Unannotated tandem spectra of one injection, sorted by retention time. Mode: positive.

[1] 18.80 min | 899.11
[
867.6557, 100
866.5632, 66
883.9492, 62
881.4793, 49
667.1974, 44
860.5129, 39
889.7263, 35
854.7489, 32
855.6205, 30
862.7004, 29
861.8075, 27
848.8946, 26
811.5770, 25
886.9718, 24
628.5288, 22
812.2756, 20
741.6645, 20
882.4775, 18
]

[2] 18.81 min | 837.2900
[
805.7921, 100
805.1400, 91
623.1385, 63
819.6108, 57
818.7191, 56
821.1457, 46
828.7318, 45
709.3818, 45
773.4418, 38
800.8357, 37
760.8154, 36
508.4777, 22
793.5255, 21
726.4405, 21
777.4269, 21
794.8394, 20
825.9799, 19
661.9821, 18
]

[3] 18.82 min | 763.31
[
731.6066, 100
745.4673, 69
730.4189, 45
551.3438, 42
719.2553, 41
744.3605, 31
701.2536, 29
703.2471, 26
635.4089, 25
748.5900, 22
641.4280, 21
689.4879, 21
577.4372, 20
493.3883, 20
721.6808, 20
453.4847, 18
704.7746, 17
670.6601, 16
]

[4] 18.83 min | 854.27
[
821.6908, 100
836.4473, 90
835.7916, 63
792.2828, 59
822.6988, 48
843.5602, 46
759.1605, 45
837.8964, 43
844.8594, 41
817.9477, 39
832.1884, 38
815.7745, 31
810.5317, 29
463.1862, 28
809.8707, 21
818.7154, 21
824.7758, 21
446.4044, 21
]

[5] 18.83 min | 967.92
[
950.6788, 100
929.2852, 55
923.2356, 37
853.6071, 27
949.8511, 27
956.7264, 24
917.5878, 19
755.4778, 18
935.5386, 18
840.5877, 17
670.0685, 17
864.6351, 15
894.7392, 15
447.4988, 15
886.9732, 15
444.5126, 15
677.4557, 14
777.3185, 13
]

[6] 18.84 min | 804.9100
[
413.3914, 100
414.4718, 97
772.3969, 21
773.3826, 18
786.6312, 13
770.4312, 8
590.4970, 8
731.8043, 8
769.2928, 7
677.6509, 5
760.6502, 5
744.6539, 4
771.3246, 4
776.7870, 4
676.2580, 4
701.5023, 4
717.2302, 4
716.4893, 4
]

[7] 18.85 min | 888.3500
[
870.6548, 100
850.0614, 96
855.4109, 90
856.3934, 72
779.9318, 72
844.7336, 70
782.0397, 66
863.4213, 62
871.8702, 62
880.3223, 59
425.5140, 51
676.5667, 51
844.0174, 50
760.6341, 47
832.7750, 46
389.1113, 45
824.3052, 45
825.1526, 42
]

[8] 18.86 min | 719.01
[
687.4482, 100
686.4229, 69
701.4250, 54
642.2786, 52
680.5558, 48
700.4718, 44
688.4293, 43
683.5159, 36
659.8288, 33
674.5198, 33
697.2324, 31
675.4434, 31
507.2475, 31
506.3005, 30
591.6240, 28
643.1287, 27
677.8674, 24
623.2167, 24
]

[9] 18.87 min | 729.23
[
697.4807, 100
710.5815, 59
711.3665, 57
652.9109, 44
696.5285, 42
655.2421, 41
684.7288, 35
685.5192, 27
643.9648, 20
691.3040, 19
693.3860, 19
537.2922, 16
539.2479, 16
669.2869, 16
639.4703, 14
699.6734, 14
712.8294, 13
666.4719, 13
]

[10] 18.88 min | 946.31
[
913.3989, 100
914.5688, 82
831.9340, 54
733.6138, 54
887.7870, 49
823.2422, 49
838.8130, 47
756.4442, 44
928.6390, 43
927.8608, 39
891.8948, 38
850.1319, 36
477.4624, 32
774.5122, 32
886.3873, 29
874.9628, 29
907.6674, 29
825.4411, 28
]

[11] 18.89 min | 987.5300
[
969.3838, 100
971.5389, 98
955.4840, 98
943.3464, 97
911.1107, 81
881.6158, 74
951.6960, 60
617.6595, 56
775.1111, 38
912.6030, 37
940.4753, 35
970.1135, 35
856.3197, 34
915.0203, 31
857.4310, 28
852.4276, 26
972.3457, 26
927.7284, 26
]

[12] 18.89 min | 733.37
[
701.4562, 100
715.3607, 48
716.8491, 38
674.8686, 34
689.2153, 30
716.1820, 19
697.1514, 18
605.2989, 18
657.2555, 16
671.1641, 14
615.3371, 13
714.6920, 12
656.5427, 11
689.9235, 11
573.4418, 11
630.8911, 11
563.6832, 11
624.9035, 11
]

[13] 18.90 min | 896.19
[
863.5352, 100
877.6894, 83
864.6052, 70
767.7138, 67
851.8698, 56
821.8892, 44
504.3165, 42
837.4593, 40
878.6087, 40
759.0349, 38
857.7607, 31
824.8912, 30
505.0311, 29
859.5952, 28
841.6580, 27
835.5459, 27
839.8689, 26
870.1750, 26
]

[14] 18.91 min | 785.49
[
753.3295, 100
767.5604, 67
657.4656, 35
741.5167, 22
760.8912, 22
611.4277, 17
769.6047, 15
773.6514, 14
700.8814, 14
573.3317, 14
561.5459, 14
401.2188, 14
725.5046, 12
749.5739, 12
763.1666, 11
759.2899, 11
754.7548, 11
770.5941, 11
]

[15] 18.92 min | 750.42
[
718.5679, 100
719.5287, 39
732.3644, 33
706.3454, 30
690.0217, 27
690.6622, 23
711.6275, 22
733.1049, 21
735.1453, 20
713.8672, 20
567.3196, 20
714.8195, 17
647.3057, 16
661.6199, 14
631.7269, 13
560.8071, 12
685.7462, 11
691.7303, 10
]

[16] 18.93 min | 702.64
[
685.2089, 100
671.4189, 86
670.4456, 50
658.5555, 49
574.6432, 35
626.2477, 34
686.2629, 30
640.7713, 29
575.4562, 28
413.4946, 19
615.2795, 18
490.4609, 18
556.9840, 18
528.9627, 17
475.3839, 17
587.4840, 17
682.1940, 16
690.9290, 16
]

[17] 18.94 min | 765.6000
[
733.4836, 100
747.5352, 70
689.2100, 37
721.4984, 31
697.8088, 28
748.4662, 25
751.8154, 24
729.5132, 22
704.9954, 22
734.4654, 21
635.4658, 18
703.2417, 18
347.2715, 17
553.2766, 16
749.0902, 16
744.1388, 16
716.3973, 15
735.7156, 14
]

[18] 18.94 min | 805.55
[
773.4203, 100
775.7819, 48
729.0428, 45
774.9709, 41
731.5834, 31
414.4157, 30
591.4362, 28
413.4444, 27
788.6303, 27
709.9389, 27
787.4417, 24
769.4887, 24
743.5900, 22
746.7079, 20
774.2671, 20
431.2246, 20
710.6974, 18
667.9229, 17
]

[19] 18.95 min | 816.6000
[
784.4004, 100
798.3304, 55
806.5377, 44
799.7249, 38
756.2661, 37
742.0408, 33
785.5344, 29
772.5473, 26
688.5359, 25
723.5837, 22
791.4842, 22
745.2553, 21
730.8896, 21
739.0705, 20
762.7557, 19
653.1851, 17
684.1020, 17
728.3072, 17
]

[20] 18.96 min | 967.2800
[
935.0304, 100
890.8948, 93
951.2871, 85
862.7687, 56
839.6286, 52
948.7190, 52
860.9814, 50
833.8224, 43
735.5444, 40
930.5471, 39
899.2556, 38
854.1017, 37
931.7751, 36
871.3169, 34
825.7417, 34
923.7419, 34
941.7287, 34
766.7468, 33
]

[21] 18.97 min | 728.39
[
710.5516, 100
696.4530, 82
600.2353, 68
695.8077, 58
718.6592, 57
684.5176, 57
612.7615, 54
652.0167, 53
683.5612, 51
641.4551, 44
697.3176, 41
609.3277, 40
548.3809, 39
699.0944, 37
595.2244, 33
626.3721, 30
659.8876, 29
669.8654, 29
]

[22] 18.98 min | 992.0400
[
980.1814, 100
959.5562, 82
983.4210, 60
777.3853, 59
905.8484, 53
833.5101, 52
933.2924, 40
877.6942, 37
639.7717, 36
934.7115, 34
979.0148, 33
962.9615, 33
960.4318, 32
932.5001, 31
843.4795, 30
957.1737, 28
973.7292, 28
665.6848, 28
]

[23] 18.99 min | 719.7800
[
687.5771, 100
701.4816, 74
683.4925, 59
688.5219, 50
659.4786, 34
413.4045, 33
642.9169, 32
697.6365, 30
591.3226, 29
527.2985, 28
661.4297, 27
613.0504, 24
660.5150, 24
675.3310, 19
531.2216, 18
655.9041, 18
689.4744, 18
645.3911, 17
]

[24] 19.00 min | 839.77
[
807.3897, 100
795.5772, 51
822.5572, 34
819.2866, 25
712.4686, 23
775.9579, 22
821.5483, 22
765.6137, 22
779.2839, 21
566.3010, 18
545.1104, 18
627.4877, 17
801.9197, 17
731.1687, 16
681.6469, 16
665.7457, 16
570.5610, 13
774.8039, 13
]

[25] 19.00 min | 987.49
[
910.7179, 100
968.4832, 71
965.8905, 44
970.8975, 41
955.4619, 41
937.3785, 40
491.4460, 38
859.6261, 37
794.5981, 32
797.2314, 31
969.5681, 31
932.7408, 29
948.8623, 29
923.4854, 28
919.6592, 26
559.3842, 24
773.5675, 23
951.0771, 20
]

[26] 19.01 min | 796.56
[
668.9705, 100
764.5722, 96
765.5886, 80
760.6999, 49
778.6237, 48
541.4412, 46
752.6002, 45
767.2300, 41
670.0745, 39
695.3016, 30
685.0965, 30
779.8056, 30
775.1400, 29
614.2818, 21
758.8957, 19
758.1321, 19
636.4867, 19
524.5396, 18
]

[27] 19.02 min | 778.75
[
746.6081, 100
761.3875, 81
760.4153, 77
747.4352, 64
740.3105, 54
567.2200, 43
650.3455, 42
702.2777, 38
713.5473, 35
720.4276, 33
566.3642, 33
564.4134, 27
734.5049, 26
618.8066, 24
719.4457, 23
565.2469, 23
717.6752, 22
638.9927, 22
]

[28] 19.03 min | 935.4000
[
903.5008, 100
723.3151, 31
899.8981, 30
859.0420, 29
905.3056, 27
807.6045, 26
870.9689, 25
913.2410, 24
916.7141, 22
720.8856, 22
523.4879, 18
623.6553, 18
818.6845, 17
872.8242, 16
890.3103, 15
915.7994, 15
572.4030, 14
901.5405, 14
]

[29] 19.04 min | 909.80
[
877.5189, 100
865.2153, 34
719.2859, 33
891.7480, 24
815.1074, 23
868.6642, 20
679.9941, 19
884.5908, 18
573.4492, 18
892.5558, 15
878.3669, 15
782.2255, 15
668.3708, 14
705.4940, 14
775.7742, 14
821.1213, 14
555.4066, 14
849.6107, 13
]

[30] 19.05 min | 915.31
[
882.7151, 100
903.4666, 88
897.6093, 85
855.6746, 76
671.5049, 74
790.5717, 53
871.3148, 48
877.0607, 42
879.3828, 42
896.6360, 41
535.4507, 41
880.0517, 38
838.8069, 35
883.6085, 35
703.6243, 31
823.4062, 31
862.2287, 28
647.8231, 28
]

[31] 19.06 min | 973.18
[
941.8235, 100
951.7400, 99
914.4469, 90
941.0923, 85
947.3850, 69
907.3566, 68
893.4476, 66
929.5475, 65
816.5361, 64
928.3807, 61
789.8099, 53
857.1138, 50
912.6127, 48
887.3900, 47
934.3104, 47
694.5504, 41
955.5822, 41
933.6960, 41
]

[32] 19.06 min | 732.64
[
701.4568, 100
700.4285, 88
714.5629, 74
716.8043, 51
605.0970, 44
723.9957, 37
688.3704, 36
715.6752, 29
656.3943, 28
673.8729, 18
637.2863, 18
712.1333, 17
548.6523, 16
510.1335, 15
613.0610, 14
705.5005, 14
554.3439, 13
585.4187, 13
]

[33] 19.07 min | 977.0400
[
944.7937, 100
848.4362, 52
895.7900, 50
860.0110, 45
938.2628, 42
958.3887, 41
945.6284, 40
928.1440, 39
916.6537, 36
455.2124, 31
606.1813, 30
782.5513, 27
964.5176, 27
615.0451, 26
731.2276, 26
943.4639, 26
933.4009, 24
844.3806, 24
]

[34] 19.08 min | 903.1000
[
817.7089, 100
887.3513, 89
873.5444, 74
871.6021, 72
883.7745, 61
829.4951, 61
885.0974, 59
870.6108, 54
772.9099, 47
852.2056, 46
839.1154, 44
865.9052, 41
880.9483, 39
774.7106, 38
557.5722, 37
689.3166, 32
845.1668, 30
864.4948, 30
]

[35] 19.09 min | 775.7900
[
743.5496, 100
757.4228, 46
759.6030, 32
744.4120, 32
760.6499, 26
699.3066, 24
731.4934, 24
559.4318, 23
714.7590, 18
698.3894, 18
647.3620, 18
676.8510, 17
723.8544, 17
717.3528, 16
413.4094, 16
675.4717, 15
563.3514, 15
593.3636, 14
]

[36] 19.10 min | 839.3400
[
821.3941, 100
781.2049, 67
807.4092, 44
762.1995, 38
763.0326, 31
804.7729, 25
802.6422, 25
778.3998, 23
822.8627, 21
810.5062, 20
736.9190, 20
794.6917, 20
803.6307, 19
644.6888, 18
679.6052, 18
775.3791, 17
779.0637, 17
708.5079, 16
]

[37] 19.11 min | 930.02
[
897.5267, 100
914.3742, 68
789.0342, 62
898.4747, 60
906.4976, 55
913.6790, 54
865.3954, 54
853.4411, 53
911.6801, 52
835.6523, 48
822.2158, 46
915.1089, 43
437.2883, 42
893.7223, 40
607.3853, 34
757.6077, 34
571.8815, 32
871.1676, 32
]

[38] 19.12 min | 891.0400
[
872.8891, 100
858.5898, 72
873.8344, 65
876.9772, 61
859.6846, 52
839.4914, 44
877.8857, 40
814.4951, 40
677.8692, 38
678.9675, 37
799.6799, 34
499.5084, 32
779.0026, 32
749.6042, 31
875.0134, 30
691.7975, 30
828.7209, 28
739.7242, 26
]

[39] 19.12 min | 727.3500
[
695.3381, 100
599.3922, 81
711.2482, 53
471.1872, 50
651.0583, 47
698.6292, 46
688.9747, 41
682.9974, 37
641.6504, 31
625.0494, 30
598.7641, 27
569.7105, 26
667.4573, 22
515.4666, 20
663.3290, 20
719.7753, 19
643.0325, 15
691.1750, 15
]

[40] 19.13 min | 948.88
[
930.5568, 100
916.6287, 84
872.3814, 64
931.6216, 58
925.3580, 57
917.6226, 55
853.7122, 51
922.7426, 47
913.5920, 47
573.5853, 44
904.8423, 42
918.6203, 36
883.3157, 31
852.6941, 29
758.2485, 28
531.5666, 28
820.3059, 26
375.4267, 24
]

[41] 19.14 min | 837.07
[
805.4849, 100
804.5032, 69
819.5477, 66
801.2077, 58
807.2159, 56
792.7530, 52
825.6540, 51
818.4948, 46
820.6588, 39
828.4567, 37
613.5642, 35
446.2222, 33
511.2939, 33
765.7417, 29
791.3958, 29
824.8757, 29
793.5733, 28
808.0529, 28
]

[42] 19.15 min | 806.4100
[
774.3190, 100
413.2648, 78
414.2661, 74
788.4268, 67
415.4568, 59
775.7411, 57
768.1458, 38
744.8498, 26
704.4191, 25
535.4402, 23
688.9175, 21
595.5130, 19
537.0698, 19
430.4540, 17
699.7325, 16
769.8591, 14
729.7601, 14
687.3183, 13
]

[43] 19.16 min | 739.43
[
707.3538, 100
527.3895, 52
703.4130, 33
662.7067, 27
721.2971, 27
731.0352, 25
695.5248, 22
706.3859, 20
680.5513, 20
497.3989, 18
720.6513, 17
675.1378, 16
722.4883, 15
700.7910, 15
549.2892, 14
603.6457, 14
678.4811, 13
679.5970, 11
]

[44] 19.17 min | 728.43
[
683.9504, 100
697.2354, 100
710.4712, 66
652.0704, 52
641.4716, 49
690.0291, 48
698.3208, 37
693.5086, 36
642.2585, 34
651.1286, 34
685.8465, 32
719.6552, 31
538.2229, 29
600.4938, 29
670.6424, 29
555.1752, 25
601.3402, 24
711.7904, 24
]

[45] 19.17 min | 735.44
[
703.5884, 100
717.5048, 82
702.8411, 61
699.4751, 49
659.0176, 46
726.4426, 42
720.1441, 40
691.5854, 33
671.1733, 33
615.5884, 31
718.9146, 26
607.2023, 25
521.0789, 25
689.5912, 20
523.1848, 20
698.6785, 19
673.4182, 19
676.4714, 18
]

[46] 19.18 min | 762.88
[
730.4211, 100
731.4573, 88
745.6473, 50
689.4489, 48
744.7819, 47
719.3014, 42
724.7452, 38
727.5797, 32
698.5075, 25
705.2745, 25
718.3853, 25
746.6427, 24
667.4666, 20
703.4180, 18
659.1478, 16
712.8608, 16
574.4907, 16
702.4180, 15
]

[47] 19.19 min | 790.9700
[
759.4729, 100
754.4611, 81
578.7679, 68
662.6971, 66
755.4555, 60
730.7095, 49
758.4595, 45
747.3077, 41
727.6475, 40
772.4940, 40
773.4730, 39
714.3589, 38
777.8970, 37
742.6016, 35
563.1520, 34
577.3771, 30
638.6017, 30
746.5551, 30
]

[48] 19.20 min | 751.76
[
719.3492, 100
733.6538, 77
720.3385, 71
707.4362, 54
734.6503, 37
733.0168, 31
622.4047, 31
743.0381, 29
742.2766, 26
657.7085, 24
631.6801, 23
690.5370, 23
623.3552, 21
615.4836, 21
589.4536, 20
708.4316, 20
702.0360, 19
693.7676, 18
]

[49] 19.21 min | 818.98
[
787.4429, 100
800.4896, 89
786.3120, 46
801.5309, 42
671.9703, 37
802.6766, 36
789.6509, 33
731.6102, 30
791.5722, 29
691.6183, 28
570.3411, 27
604.3377, 25
774.7080, 23
698.3691, 23
737.3017, 22
773.9248, 20
780.3818, 19
673.1252, 19
]

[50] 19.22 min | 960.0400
[
927.5283, 100
928.8619, 75
915.3599, 66
533.4001, 55
745.9521, 46
831.7851, 45
867.6438, 39
911.8425, 37
921.7852, 33
900.5348, 32
896.9728, 30
923.0627, 28
931.5604, 28
943.3525, 27
941.6674, 24
930.5092, 23
916.3911, 22
929.6752, 22
]

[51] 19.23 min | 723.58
[
691.3652, 100
647.0389, 90
705.5530, 83
692.3477, 57
679.1956, 56
685.2477, 43
664.7474, 35
650.5004, 30
413.1836, 30
511.2054, 30
707.5358, 25
702.5316, 25
651.5495, 24
509.1871, 23
714.0385, 22
663.3425, 22
706.5286, 20
680.4389, 19
]

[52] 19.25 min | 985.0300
[
952.4585, 100
968.5564, 98
966.6021, 93
615.4114, 69
972.5024, 68
889.3907, 60
955.4885, 60
892.6501, 56
949.4573, 53
920.6946, 47
973.5239, 45
770.5447, 42
773.2292, 37
940.7466, 32
953.6990, 31
785.1792, 31
662.2949, 31
933.9370, 30
]

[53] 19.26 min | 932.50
[
887.6599, 100
856.2227, 81
914.4780, 80
890.7830, 62
900.5742, 60
850.0431, 47
915.4612, 44
896.9218, 40
905.7911, 36
882.1196, 35
871.7713, 31
718.2509, 31
477.3324, 31
780.4377, 29
447.3879, 29
899.6688, 28
848.7269, 25
857.6036, 23
]

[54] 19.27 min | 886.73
[
854.4990, 100
789.7327, 49
843.0937, 46
842.2186, 46
674.1570, 45
868.6730, 37
869.4692, 32
675.5681, 32
878.8198, 31
824.1963, 30
633.4253, 26
851.9929, 23
771.2319, 23
664.3528, 22
857.8933, 22
856.9605, 21
826.5869, 21
783.4808, 21
]

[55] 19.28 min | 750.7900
[
733.5459, 100
719.4321, 58
631.3580, 42
718.4007, 37
714.5744, 31
691.6355, 31
707.4853, 31
712.6968, 29
706.4997, 27
715.6809, 27
674.1910, 24
701.6268, 19
732.3113, 19
675.3876, 16
677.3895, 15
734.3389, 15
722.8030, 15
555.6356, 14
]

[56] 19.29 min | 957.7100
[
912.8174, 100
925.4083, 96
939.5921, 93
926.1755, 68
661.3721, 65
922.8676, 57
945.7718, 54
883.5795, 52
927.9567, 52
745.3862, 50
894.3826, 46
767.1752, 45
940.6768, 45
938.5399, 44
897.2499, 44
646.7475, 43
881.3842, 42
755.4402, 42
]

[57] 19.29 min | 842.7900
[
811.6450, 100
824.4860, 84
810.6577, 68
817.4896, 64
752.6282, 53
806.7148, 52
804.3033, 50
827.0653, 49
715.1250, 40
785.2067, 38
629.5507, 36
743.7023, 33
819.5895, 29
367.0455, 27
748.0369, 25
718.0268, 25
680.3288, 25
799.3729, 25
]

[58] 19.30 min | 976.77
[
958.4265, 100
965.3734, 89
900.1653, 80
763.5793, 60
957.2005, 57
762.0670, 50
918.3072, 45
869.1894, 44
933.3810, 42
944.4771, 40
649.7852, 40
961.4021, 40
767.9906, 36
959.4854, 36
960.1865, 31
887.2703, 31
912.4230, 29
706.5123, 26
]

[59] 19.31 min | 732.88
[
701.4448, 100
700.4391, 59
715.4610, 51
714.4554, 40
688.3132, 27
605.2411, 25
656.4611, 21
697.5132, 19
671.3941, 19
575.2099, 19
672.2924, 16
716.9667, 16
723.4106, 15
695.4434, 13
519.2568, 13
626.6959, 12
521.2720, 12
610.3702, 12
]

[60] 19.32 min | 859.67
[
827.3013, 100
841.5947, 66
842.9933, 49
828.3714, 45
731.5491, 39
829.9370, 38
814.6949, 37
833.2836, 35
773.4437, 34
801.2023, 33
783.1548, 32
693.6248, 31
806.9797, 29
774.2518, 28
850.0531, 27
794.9374, 25
807.8133, 23
434.7528, 22
]

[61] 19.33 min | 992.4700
[
905.7045, 100
938.6571, 87
959.6243, 77
865.0802, 61
940.9312, 61
777.8861, 57
976.7128, 52
960.7184, 52
727.4438, 38
945.3732, 38
915.6289, 37
948.6216, 37
844.6165, 37
955.8711, 37
804.4309, 36
973.7288, 36
837.4709, 33
855.9526, 33
]

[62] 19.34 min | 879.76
[
861.6412, 100
847.5212, 93
751.4520, 49
862.7658, 40
803.0358, 40
625.5163, 39
413.4910, 39
870.4852, 38
817.4846, 35
665.4302, 33
835.7224, 32
879.7698, 31
789.9793, 25
723.9750, 24
667.4985, 23
869.2921, 22
624.6962, 22
843.7117, 20
]

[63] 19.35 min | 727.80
[
599.0814, 100
695.2789, 92
471.2419, 44
711.7610, 37
600.2057, 33
709.3041, 32
696.4308, 28
682.5681, 26
710.5137, 25
515.1941, 24
684.3755, 24
689.2758, 24
413.3576, 23
641.6078, 19
513.3678, 19
337.1870, 19
683.3727, 18
537.2800, 17
]

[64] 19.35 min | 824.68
[
793.5051, 100
807.4246, 92
792.6000, 80
782.1385, 55
783.9905, 54
806.3033, 50
748.5524, 49
607.6933, 45
693.5894, 40
632.3922, 39
803.6675, 39
794.6818, 38
612.6081, 38
680.5322, 35
353.3330, 35
413.2646, 34
762.1862, 34
697.6132, 33
]

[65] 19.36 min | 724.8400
[
693.3100, 100
692.2637, 80
597.1841, 44
706.3817, 42
707.3136, 42
681.4638, 33
469.2026, 30
648.5936, 23
667.4284, 22
588.5606, 21
596.5382, 20
665.6465, 19
680.5422, 18
689.4280, 18
660.3347, 18
628.1236, 18
510.5325, 18
341.2632, 17
]

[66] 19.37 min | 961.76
[
943.4921, 100
917.5027, 65
934.3025, 60
833.3752, 49
885.1453, 40
929.3351, 40
923.4514, 35
849.5935, 30
832.2793, 25
930.0969, 25
419.0250, 24
927.0168, 23
747.9097, 22
809.1104, 22
853.1610, 20
634.5455, 19
866.3128, 19
426.9541, 19
]

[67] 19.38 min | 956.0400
[
912.9689, 100
827.5591, 95
917.5139, 90
885.2921, 89
941.1298, 78
933.2487, 71
923.3502, 68
911.7520, 63
924.4785, 59
879.5996, 57
833.3605, 57
937.6699, 52
939.3920, 48
739.3866, 45
765.5464, 44
940.3506, 37
636.4562, 37
743.4195, 36
]

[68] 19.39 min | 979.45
[
946.6970, 100
947.6959, 100
962.0793, 89
960.9207, 61
811.1511, 56
962.8223, 51
861.1707, 46
851.5251, 42
793.1028, 40
885.3289, 38
930.5990, 38
940.9268, 37
936.3198, 32
942.9536, 31
949.3036, 30
921.3427, 27
847.6882, 26
890.4420, 25
]

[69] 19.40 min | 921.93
[
889.5682, 100
883.4847, 99
906.5587, 66
876.8969, 62
899.3116, 60
888.0698, 60
890.4450, 60
861.9982, 58
509.4814, 53
845.0591, 41
905.3964, 37
621.3510, 36
904.1181, 36
871.8543, 35
516.4505, 35
731.3960, 34
779.8851, 32
857.3157, 30
]

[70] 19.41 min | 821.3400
[
789.4105, 100
803.5417, 42
804.7241, 37
792.2051, 35
693.7313, 23
776.9695, 21
677.7512, 20
482.7003, 20
745.2263, 19
736.0832, 19
794.5545, 17
741.5935, 16
747.1507, 15
793.5592, 15
718.9992, 14
782.6805, 14
465.2042, 13
430.2693, 13
]

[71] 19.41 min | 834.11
[
815.6824, 100
816.6385, 95
759.6829, 87
801.3571, 69
802.2639, 63
797.4582, 54
769.7034, 53
823.3058, 47
757.3399, 46
443.3635, 40
789.6115, 29
673.4415, 28
701.4623, 25
788.9648, 22
786.4479, 22
683.9036, 20
775.4216, 20
796.1312, 19
]

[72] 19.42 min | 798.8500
[
767.4002, 100
755.7534, 74
781.5444, 71
671.5297, 45
780.3151, 44
749.5086, 43
773.0110, 43
766.2867, 39
725.2191, 36
754.4879, 35
670.3430, 34
697.1361, 34
585.0829, 34
719.4287, 33
535.6412, 31
364.1738, 31
790.6816, 30
413.4556, 28
]

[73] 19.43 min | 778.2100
[
745.5909, 100
760.3912, 75
746.4431, 52
650.4064, 46
735.7281, 34
759.5618, 33
741.5208, 30
702.1695, 29
649.5662, 27
748.4781, 24
703.5551, 24
710.7906, 21
734.7707, 21
413.4887, 19
761.9196, 19
689.0893, 18
710.1559, 16
683.5145, 16
]

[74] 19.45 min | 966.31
[
933.8302, 100
934.6352, 62
798.5598, 48
889.6690, 42
947.6932, 41
927.8415, 40
497.2588, 36
929.6533, 33
871.2678, 32
922.7339, 30
950.4004, 27
691.8658, 27
921.4278, 26
906.5525, 24
419.2971, 21
564.6947, 18
923.6830, 17
580.8029, 17
]

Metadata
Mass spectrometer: LTQ XL
Run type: blank
Method: LTQ XL
Data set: SIO Pierwater Marine DOM extract by PPL Resin
Keywords: Marine DOM
